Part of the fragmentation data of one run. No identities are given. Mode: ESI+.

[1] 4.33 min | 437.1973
      Ion m/z    Height [%]
     437.1945           100
     435.2712            10
     425.7288             8
     419.7182             7
     411.0951             7
     396.0755             7
     294.9654             7
     260.0667             7
     237.0531             7
     188.0690             7

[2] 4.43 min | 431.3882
      Ion m/z    Height [%]
     431.3829            56
     402.3699            11
     354.6736            10
     343.1516            11
     327.3111            12
     326.3063           100
     316.9156            11
     311.2023            10
     134.0634            10
     125.0762            10

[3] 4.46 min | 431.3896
      Ion m/z    Height [%]
     431.3835            47
     391.2032             8
     352.8955             8
     346.1540             8
     329.3244             8
     327.3150            17
     326.3044           100
     318.0892             9
     309.8907             8
     270.0616             9

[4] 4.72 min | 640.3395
      Ion m/z    Height [%]
     640.3333           100
     637.4003            30
     607.8077            16
     603.8042            15
     594.8157            18
     498.2654            16
     353.2289            19
     323.0990            16
     295.1805            15
     277.7087            14

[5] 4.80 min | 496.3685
      Ion m/z    Height [%]
     494.3308            22
     493.2889            38
     479.3711            28
     478.3527            25
     478.3178            26
     464.2697            21
     456.2688            34
     237.1481            24
     236.1471           100
     226.9555            34

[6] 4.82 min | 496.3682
      Ion m/z    Height [%]
     496.3637           100
     494.8374             4
     478.3525             9
     437.1177             4
     405.0926             4
     333.7194             4
     243.1522             4
     237.1521             5
     236.1500            27
     184.0729            16

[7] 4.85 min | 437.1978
      Ion m/z    Height [%]
     437.1945           100
     435.2959            11
     434.3250             9
     434.2451             9
     371.1681             9
     346.9211             8
     309.8979             9
     301.1842             8
     186.1065             8
     133.0860            16

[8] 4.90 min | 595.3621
      Ion m/z    Height [%]
     595.3564           100
     592.8737             9
     566.1733             8
     564.4179             7
     539.2407             7
     477.9967             8
     264.9705             8
     177.1108            11
     166.0937             8
     133.0811            11

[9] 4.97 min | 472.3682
      Ion m/z    Height [%]
     472.3645           100
     455.3568             6
     454.3552             4
     449.6627             3
     411.1670             3
     405.1590             3
     351.1307             4
     283.1203             3
     237.1471             5
     236.1492            26

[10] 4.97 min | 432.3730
      Ion m/z    Height [%]
     432.3672           100
     358.8264             8
     351.1252             7
     342.1552             6
     324.1619             7
     270.2444             7
     259.0691             7
     245.0860             7
     145.1285             8
     144.9104             8

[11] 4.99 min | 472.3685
      Ion m/z    Height [%]
     472.3629           100
     454.3492             8
     392.1510             4
     351.1256             5
     349.1884             3
     324.8105             3
     238.1506             4
     237.1531             4
     236.1509            17
     188.1026             3

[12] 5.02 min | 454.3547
      Ion m/z    Height [%]
     454.3491           100
     452.3368            18
     437.3708            16
     368.2788            23
     367.2803            46
     352.3208            17
     351.2852            18
     311.1984            21
     166.0886            15
     129.1052            21

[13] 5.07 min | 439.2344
      Ion m/z    Height [%]
     439.2301           100
     437.2780            12
     424.3169            10
     417.1815            10
     397.7560             9
     367.6524            10
     261.1349            12
     227.1033            11
     221.1400            13
     188.1042             9

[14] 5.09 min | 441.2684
      Ion m/z    Height [%]
     441.2622           100
     439.3677            13
     439.2252            28
     438.7562            10
     438.2202            11
     357.1544            11
     339.2222            10
     333.0395             9
     144.0779            10
     143.0930            10

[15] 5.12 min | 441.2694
      Ion m/z    Height [%]
     441.2639           100
     439.3666            10
     439.2291             9
     438.2547             8
     430.2769             9
     383.6891             8
     372.0838             9
     360.9100             8
     357.1409             9
     355.2313             8

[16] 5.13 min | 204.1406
      Ion m/z    Height [%]
     204.1396           100
     188.1059            39
     180.9834            12
     179.0568             7
     178.9917             9
     164.9976             7
     162.9704            16
     144.9918             8
     143.0501             9
     139.0394             9

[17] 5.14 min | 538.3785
      Ion m/z    Height [%]
     538.3755           100
     515.2766            12
     505.7909            12
     492.7093            11
     370.9445            13
     254.1373            10
     210.1181            13
     148.0776            10
     144.0730            12
     132.1048            16

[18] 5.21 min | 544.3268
      Ion m/z    Height [%]
     544.3227           100
     533.8270             9
     500.9874             7
     396.2730             7
     351.2111             6
     320.9097             6
     255.1484             9
     243.1552             9
     199.1240            11
     149.0918             8

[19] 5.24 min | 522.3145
      Ion m/z    Height [%]
     522.3083           100
     520.3514             6
     520.3234             8
     520.2650             5
     519.8328             6
     519.3118             5
     463.0527             5
     321.2449             5
     184.0752             9
     165.0925             6

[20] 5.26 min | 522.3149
      Ion m/z    Height [%]
     522.3090           100
     520.3389             4
     519.8126             8
     519.3104             3
     514.7503             3
     511.3163             3
     455.2520             4
     277.2212             3
     243.1557             4
     184.0726             8

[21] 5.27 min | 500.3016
      Ion m/z    Height [%]
     500.2943           100
     498.3755             7
     498.3167             7
     497.3391             6
     433.2410             4
     236.1482            10
     221.1367             6
     177.1094             7
     147.0768             5
     102.0691             5

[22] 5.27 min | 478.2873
      Ion m/z    Height [%]
     478.2812           100
     475.7975             9
     475.3026            12
     277.2119            12
     232.1287             7
     221.1463            12
     177.1146             7
     155.0995             8
     153.9565             7
     133.0856            11

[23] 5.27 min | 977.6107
      Ion m/z    Height [%]
     977.6015           100
     910.1368             8
     847.2969             9
     845.3632             8
     810.9744             8
     629.1596            10
     585.2915             9
     301.1833             9
     243.9872             8
     174.0212             8

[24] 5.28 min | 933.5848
      Ion m/z    Height [%]
     933.5745           100
     918.0850             5
     893.8145             5
     825.7247             5
     650.8730             5
     646.2610             6
     405.1159             5
     375.2035             5
     285.2503             5
     226.9471             6

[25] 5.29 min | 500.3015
      Ion m/z    Height [%]
     500.2946           100
     498.3774             5
     497.8085             4
     497.2854             2
     489.8026             2
     433.2409             2
     236.1492             2
     221.1391             2
     177.1116             2
     133.0862             2

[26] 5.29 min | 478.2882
      Ion m/z    Height [%]
     467.2819            45
     459.2841            44
     411.7392            45
     411.2243           100
     277.2150            42
     221.1350            54
     199.1235            63
     165.1176            45
     133.0861            77
     117.0711            59

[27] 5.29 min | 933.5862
      Ion m/z    Height [%]
     933.5732           100
     921.4151             3
     912.5505             3
     814.5417             3
     738.0476             3
     685.3017             3
     321.1156             3
     283.2736             2
     278.2220             3
     278.0892             3

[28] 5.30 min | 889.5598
      Ion m/z    Height [%]
     889.5478           100
     878.6174             2
     865.5004             2
     864.0316             2
     825.4661             2
     817.4865             2
     456.8416             3
     284.1082             2
     276.0255             3
     271.1473             2

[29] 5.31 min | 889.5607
      Ion m/z    Height [%]
     889.5479           100
     886.6114             1
     832.8586             2
     738.4264             1
     680.2423             1
     626.2073             1
     485.0877             1
     456.8290             1
     278.2221             1
     184.0697             1

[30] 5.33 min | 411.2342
      Ion m/z    Height [%]
     409.2838            60
     409.2366           100
     395.2426            56
     392.1312            52
     382.0843            54
     285.2567            55
     199.1291            52
     195.0558            52
     169.0481            71
     121.0627            73

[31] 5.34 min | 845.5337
      Ion m/z    Height [%]
     845.5212           100
     843.7599             1
     842.5755             2
     841.5622             2
     752.4006             1
     438.1636             1
     304.8965             1
     302.9883             1
     177.1087             1
     169.0041             1

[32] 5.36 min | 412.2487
      Ion m/z    Height [%]
     412.2428           100
     410.2358             2
     409.7372             5
     409.2333             4
     277.2100             1
     221.1337             1
     177.1115             1
     165.0921             2
     133.0847             2
     121.0636             2

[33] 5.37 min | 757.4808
      Ion m/z    Height [%]
     754.8206            36
     754.5151            60
     753.5189           100
     718.3823            36
     434.2565            47

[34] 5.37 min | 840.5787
      Ion m/z    Height [%]
     823.5803            21
     823.5226            25
     710.2603            20
     278.2186            40
     277.2115            59
     234.1956            27
     233.1881           100
     211.1330            26
     149.0938            26
     133.0846            43

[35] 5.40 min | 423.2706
      Ion m/z    Height [%]
     398.2128            77
     390.7317            74
     390.2289            63
     367.7020            38
     367.2050           100
     356.7155            43
     233.1899            36
     189.0439            48
     177.1123            43
     133.0882            37

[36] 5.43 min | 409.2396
      Ion m/z    Height [%]
     409.2346           100
     407.1820            21
     401.2680             6
     345.1802             9
     287.1459             9
     233.0673             8
     174.0739             6
     165.0872             9
     149.0999             6
     125.0403             7

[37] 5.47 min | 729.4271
      Ion m/z    Height [%]
     686.3937            58
     685.3832           100
     642.3605            50
     641.3527            51
     622.9149            36
     606.1616            34
     387.2172            95
     233.0705            39
     178.1219            36
     116.0741            34

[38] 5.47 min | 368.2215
      Ion m/z    Height [%]
     368.2169           100
     366.2106            15
     365.7087            29
     365.2062            22
     271.1475             3
     263.1073             3
     259.0814             2
     243.1191             2
     242.2865             2
     152.0609             2

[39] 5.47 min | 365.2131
      Ion m/z    Height [%]
     365.2083           100
     343.1963             5
     303.1080             5
     277.0911             3
     262.1228             4
     249.1187             4
     233.0676             4
     189.0414             7
     183.0752             4
     161.0625             4

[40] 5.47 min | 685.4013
      Ion m/z    Height [%]
     685.3913           100
     642.3629             2
     641.3522             3
     598.7858             1
     597.4522             1
     393.2968             2
     365.7053             1
     365.2055             3
     226.9515             2
     219.1453             1

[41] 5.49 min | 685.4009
      Ion m/z    Height [%]
     685.3915           100
     643.3685             1
     642.3522             3
     641.3606             6
     625.3868             2
     597.3341             2
     457.1403             1
     387.2174             1
     365.2086             2
     278.0931             2

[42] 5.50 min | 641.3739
      Ion m/z    Height [%]
     634.6478            38
     631.2682            36
     597.3311            43
     592.8023            39
     563.7418            41
     535.3123            36
     343.6966            36
     343.1953           100
     233.0731            54
     157.1435            36

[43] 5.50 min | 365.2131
      Ion m/z    Height [%]
     335.1420            52
     326.9554            57
     299.1733            54
     270.1592            57
     233.0709            56
     226.9531           100
     218.0893            57
     196.0918            60
     162.0610            53
     153.0641            99

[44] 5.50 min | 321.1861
      Ion m/z    Height [%]
     321.1827           100
     318.7989             3
     309.0968             4
     277.0990             6
     259.0832             4
     233.0718             8
     195.0645             3
     189.0449            13
     183.0801             6
     174.0699             7

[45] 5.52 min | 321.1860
      Ion m/z    Height [%]
     321.1823           100
     299.1676             4
     277.0999             5
     259.0796             3
     233.0674            12
     218.0964             4
     215.0564             3
     196.0844             4
     189.0420             6
     174.0747             4

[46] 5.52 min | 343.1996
      Ion m/z    Height [%]
     343.1950           100
     341.6582             5
     321.1934             9
     205.0904             5
     159.1204             5
     153.0714             5
     138.0603             5
     138.0440             7
     131.0502             5
     124.0453             5

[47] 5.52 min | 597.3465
      Ion m/z    Height [%]
     597.3394           100
     595.8425             3
     595.3757             5
     587.6146             3
     553.3005             4
     551.2758             4
     322.1833             4
     321.1865             6
     299.1718             3
     145.0469             3

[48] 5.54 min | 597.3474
      Ion m/z    Height [%]
     593.8387            40
     553.2996            48
     507.1793            21
     434.9334            21
     394.7209            24
     321.1820           100
     318.2339            21
     251.0882            27
     177.1063            21
     131.0547            23

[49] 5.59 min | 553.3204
      Ion m/z    Height [%]
     553.3136           100
     517.0966             2
     509.2690             3
     297.9560             2
     233.0679             3
     228.9482             3
     226.9592             3
     226.1833             3
     194.0845             2
     152.0661             3

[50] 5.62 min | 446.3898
      Ion m/z    Height [%]
     446.3849           100
     427.3049             7
     337.1617            13
     315.1766            11
     277.2099             3
     199.0954            10
     171.0632             6
     165.0912             3
     156.0714             4
     111.0439             5

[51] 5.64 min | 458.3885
      Ion m/z    Height [%]
     458.3845           100
     456.7720            35
     456.2673            38
     398.8804            10
     368.6722            10
     352.3217            11
     347.1802            10
     336.4116            10
     236.1438            10
     213.1077             9

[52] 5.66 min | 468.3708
      Ion m/z    Height [%]
     468.3655           100
     465.2660             8
     435.7643             9
     435.2617             8
     381.2943            39
     365.3020            18
     360.2085            17
     359.2035            26
     277.2179            13
     165.0898            14

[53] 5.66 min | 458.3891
      Ion m/z    Height [%]
     458.3842           100
     456.7692            38
     456.3643            10
     456.2691            65
     425.2107             9
     401.9261             7
     311.6653             7
     200.9478             9
     189.0880             7
     189.0497             7

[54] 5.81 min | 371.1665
      Ion m/z    Height [%]
     371.1646           100
     369.1980            29
     368.7143            12
     339.0632            15
     333.7124            12
     327.1983            14
     325.6902            12
     226.1030            12
     155.0701            11
     136.9219            12

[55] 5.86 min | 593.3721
      Ion m/z    Height [%]
     593.3674           100
     574.2994             8
     565.6240             8
     559.3937             8
     551.2385            10
     535.2413             9
     496.9152             8
     336.8820             8
     184.0862             8
     177.1091            17

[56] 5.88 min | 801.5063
      Ion m/z    Height [%]
     801.4951           100
     799.8499             4
     799.5291             6
     769.6015             5
     765.7308             5
     753.8220             5
     720.4172             5
     671.1494             4
     474.3835             4
     158.9573             5

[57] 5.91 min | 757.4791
      Ion m/z    Height [%]
     757.4692           100
     755.4860             4
     754.3774             3
     677.3293             3
     666.9076             3
     573.8461             2
     478.9279             3
     443.3868             3
     342.1880             2
     226.9561             4

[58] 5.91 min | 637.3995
      Ion m/z    Height [%]
     637.3905           100
     635.4357            16
     539.2635             9
     538.2697             9
     533.2838             7
     533.2510             6
     372.1721             5
     267.1711             5
     219.1691             5
     198.0917             5

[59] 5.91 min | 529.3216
      Ion m/z    Height [%]
     529.3155           100
     527.4326            14
     527.3549             8
     515.3529            16
     368.1939             8
     327.2827             8
     269.1884             8
     265.1586            12
     177.1090            11
     133.0856            16

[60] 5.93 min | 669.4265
      Ion m/z    Height [%]
     669.4192           100
     569.2370             2
     568.2310             6
     553.2080             3
     551.2263             2
     540.2363             2
     539.2279             2
     535.2319             1
     533.2187             2
     524.2294             2

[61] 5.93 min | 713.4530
      Ion m/z    Height [%]
     713.4432           100
     677.3350             2
     648.3020             2
     626.2683             2
     474.3663             2
     435.1455             2
     409.7155             2
     277.2608             2
     190.1183             2
     184.0755             4

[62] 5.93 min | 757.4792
      Ion m/z    Height [%]
     691.4540            70
     689.4460            74
     615.7251            73
     590.0004            76
     575.7646            86
     532.8133           100
     378.9174            73
     376.2492            68
     373.2597            73
     224.9789            71

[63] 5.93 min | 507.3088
      Ion m/z    Height [%]
     505.4603            83
     505.3185           100
     504.3897            76
     497.1194            57
     449.3702            46
     433.7495            57
     276.1519            51
     199.1380            52
     165.0906            71
     102.0651            43

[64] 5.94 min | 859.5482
      Ion m/z    Height [%]
     859.5390           100
     857.5228             8
     846.5389             8
     679.2579             7
     480.2444             6
     439.1441             7
     291.2477             7
     242.9255             7
     199.0931             8
     158.0229             9

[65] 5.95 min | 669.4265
      Ion m/z    Height [%]
     669.4194           100
     639.3834             2
     568.2290             3
     553.1960             2
     551.2279             2
     525.2128             2
     524.2318             2
     496.2419             1
     365.1367             2
     226.9503             1

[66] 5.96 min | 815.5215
      Ion m/z    Height [%]
     815.5138           100
     813.4995            10
     802.8359             9
     730.4255             5
     705.3233             7
     666.7189             5
     659.0385             5
     612.8258             6
     246.9592             5
     215.0936             5

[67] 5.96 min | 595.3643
      Ion m/z    Height [%]
     595.3574            81
     593.3666           100
     577.5049             7
     543.6173             6
     431.0502             6
     404.3561             7
     295.2011             7
     212.1327             7
     184.0732            10
      74.0957             8

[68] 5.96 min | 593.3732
      Ion m/z    Height [%]
     593.3680           100
     591.4061            13
     532.2859             8
     517.3658             8
     423.1415             8
     263.1502             8
     215.0907             7
     204.1002             7
     161.1278             7
     134.0864             7

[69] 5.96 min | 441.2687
      Ion m/z    Height [%]
     441.2625           100
     439.3933            11
     435.1752            13
     425.3590            12
     423.1169            11
     407.2184            11
     328.1913            11
     260.1597            12
     220.9320            13
     185.0869            11

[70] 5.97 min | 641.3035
      Ion m/z    Height [%]
     639.4493            11
     639.3818           100
     638.3951            33
     637.3973            15
     573.3660            15
     539.2631            23
     533.2590            11
     485.2472            12
     343.1908            10
     255.1732            10

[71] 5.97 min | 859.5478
      Ion m/z    Height [%]
     859.5361           100
     791.4021             8
     645.4583             8
     572.3705             7
     516.3737             8
     487.2307             7
     366.8823             8
     258.1446             8
     184.0741            10
     151.0912             8

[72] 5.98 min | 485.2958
      Ion m/z    Height [%]
     485.2902           100
     482.8116             6
     482.2950             4
     424.1819             4
     411.2285             5
     383.1561             4
     365.1483             6
     189.0554             4
     177.1113             6
     125.0049             5

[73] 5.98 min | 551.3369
      Ion m/z    Height [%]
     551.3309           100
     549.3413            44
     548.8278             6
     548.3834             5
     540.8404             4
     536.1910             4
     263.1243             4
     236.1490             5
     221.1421             6
     121.0670             6

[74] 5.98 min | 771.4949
      Ion m/z    Height [%]
     771.4882           100
     769.4752             6
     722.6047             3
     662.4664             3
     432.3150             3
     403.9040             3
     379.1659             3
     321.1631             3
     244.1277             3
     188.0279             3

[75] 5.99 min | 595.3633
      Ion m/z    Height [%]
     595.3579           100
     593.3665            65
     592.8773             5
     552.3031             4
     531.8543             4
     451.2374             4
     219.1313             5
     158.9676             4
     150.1021             4
      76.1118             4

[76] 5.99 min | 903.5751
      Ion m/z    Height [%]
     903.5664           100
     888.5290             4
     618.2618             4
     616.4075             4
     609.4360             4
     546.1397             4
     505.7339             4
     301.1839             4
     225.1045             4
     148.0005             4

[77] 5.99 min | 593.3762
      Ion m/z    Height [%]
     591.3974           100
     591.3361            94
     574.7200            56
     467.7025            59
     451.6898            61
     402.2220            54
     254.1347            57
     207.1507            53
     177.1111            85
     171.0651            55

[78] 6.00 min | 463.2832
      Ion m/z    Height [%]
     463.2773           100
     460.7704             4
     460.4001             3
     460.2729             3
     452.7824             2
     389.2154             2
     221.1412             2
     199.1241             2
     177.1121             3
     133.0840             2

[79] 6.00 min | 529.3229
      Ion m/z    Height [%]
     529.3179           100
     527.3058             3
     526.8231             4
     518.3226             5
     516.3556             3
     486.7684             3
     291.2272             3
     243.1548             3
     221.1361             4
     133.0857             3

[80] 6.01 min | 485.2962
      Ion m/z    Height [%]
     412.2366           100
     401.1658            58
     358.1742            45
     292.2332            52
     291.2294            50
     288.9121            54
     273.2227            51
     248.1296            46
     177.1087            65
     144.0778            49

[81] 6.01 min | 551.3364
      Ion m/z    Height [%]
     551.3298           100
     549.3403            18
     548.8334             3
     548.3234             4
     529.3182             3
     485.7898             3
     271.1485             3
     221.1368             4
     210.1109             3
     155.1019             4

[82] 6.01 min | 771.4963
      Ion m/z    Height [%]
     769.4698           100
     737.7460            66
     658.5517            51
     639.5499            55
     486.9045            59
     419.2115            53
     271.1625            51
     246.1961            51
     243.1362            55
     133.0833            51

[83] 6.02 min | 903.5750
      Ion m/z    Height [%]
     903.5658           100
     886.9794             4
     884.8174             4
     848.2876             4
     737.2487             4
     732.8138             4
     719.2048             4
     637.2469             4
     346.1123             4
     227.2559             4

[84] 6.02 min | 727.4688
      Ion m/z    Height [%]
     727.4584           100
     725.4424             9
     723.4968             3
     568.3104             3
     495.0490             2
     339.1466             2
     289.1252             3
     216.1086             3
     150.0676             2
     135.0534             2

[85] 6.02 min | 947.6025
      Ion m/z    Height [%]
     947.5900           100
     943.6476             6
     884.1309             6
     869.4464             4
     706.8604             4
     496.3715             6
     474.3914             5
     468.3774             5
     378.2240             4
     133.0856             4

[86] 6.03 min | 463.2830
      Ion m/z    Height [%]
     463.2766           100
     461.3040             3
     460.7591             3
     460.3366             3
     460.2674             5
     400.4906             2
     389.2236             4
     303.2945             3
     199.1252             2
     184.0720             2

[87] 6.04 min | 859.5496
      Ion m/z    Height [%]
     859.5377           100
     857.7585             1
     856.8699             1
     636.6089             1
     541.3354             1
     496.3603             2
     460.2641             1
     293.2307             2
     226.9530             1
     174.1183             2

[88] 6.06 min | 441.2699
      Ion m/z    Height [%]
     441.2648           100
     439.2558             3
     438.7599             3
     438.2597             3
     367.2058             2
     259.1108             2
     191.1130             2
     155.0963             2
     133.0851             3
     102.0651             2

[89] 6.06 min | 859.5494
      Ion m/z    Height [%]
     859.5396           100
     857.5216             1
     856.6015             1
     855.5927             1
     810.9129             1
     727.4910             1
     579.2798             1
     501.1254             1
     453.1751             1
     164.1067             1

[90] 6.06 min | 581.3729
      Ion m/z    Height [%]
     581.3647           100
     566.1024             3
     559.8290             3
     559.3044             6
     552.3327             3
     551.8273             7
     551.3326             7
     548.8305             4
     347.1724             3
     215.0933             3

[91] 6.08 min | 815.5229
      Ion m/z    Height [%]
     815.5134           100
     813.6561             1
     812.6262             1
     812.5641             1
     811.5588             1
     700.3895             1
     671.3096             1
     643.8558             1
     625.0588             1
     165.8604             1

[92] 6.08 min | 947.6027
      Ion m/z    Height [%]
     947.5914           100
     944.6493             2
     943.6342             4
     832.5244             1
     831.4865             1
     613.6382             1
     600.8000             1
     498.3760             1
     347.1455             1
     209.1229             1

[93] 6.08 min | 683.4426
      Ion m/z    Height [%]
     683.4344           100
     681.4196             4
     680.4680             2
     679.9221             2
     625.3596             2
     552.2345             2
     271.1462             1
     229.1200             2
     227.1238             1
     215.0921             2

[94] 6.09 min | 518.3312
      Ion m/z    Height [%]
     516.3851            52
     515.2920            52
     493.2705            45
     486.2911            24
     485.7961            58
     485.2892           100
     455.7561            31
     455.2540            42
     451.2329            26
     177.1145            22

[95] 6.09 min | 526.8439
      Ion m/z    Height [%]
     524.3945            38
     518.8342            81
     518.3297            72
     507.2808            40
     455.7568            34
     455.2576           100
     359.2073            40
     287.1427            40
     243.1551            44
     233.0701            54

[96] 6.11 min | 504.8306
      Ion m/z    Height [%]
     501.3968            34
     496.8150           100
     496.3174            72
     433.7426            86
     433.2349            48
     331.1754            33
     298.1781            36
     247.2061            45
     243.1254            32
     210.1188            48

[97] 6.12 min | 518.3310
      Ion m/z    Height [%]
     516.2808            22
     515.7928            37
     515.2924            25
     494.2788            17
     493.7769            40
     493.2754            51
     486.2938            44
     485.7940            89
     485.2889           100
     277.0877            17

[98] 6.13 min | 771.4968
      Ion m/z    Height [%]
     771.4869           100
     767.5311             1
     419.2269             1

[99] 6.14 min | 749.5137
      Ion m/z    Height [%]
     749.5031           100
     684.4404            11
     683.4290            26
     309.1878            12
     291.2322            27
     247.2072            26
     177.1119            19
     133.0873            13
     131.0697            13
     127.1475            10

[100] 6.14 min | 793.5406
      Ion m/z    Height [%]
     793.5330           100
     728.4553            24
     727.4523            38
     335.2567            22
     309.1910            19
     291.2335            23
     247.2060            15
     219.1243            23
     177.1109            22
     133.0853            23

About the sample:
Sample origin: Cyanobacteria
Acquired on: maXis
Preparation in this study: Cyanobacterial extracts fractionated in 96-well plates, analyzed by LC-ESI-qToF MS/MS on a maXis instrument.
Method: LC-ESI-qToF MS/MS, maXis
Project: Cyanobacteria
Accession: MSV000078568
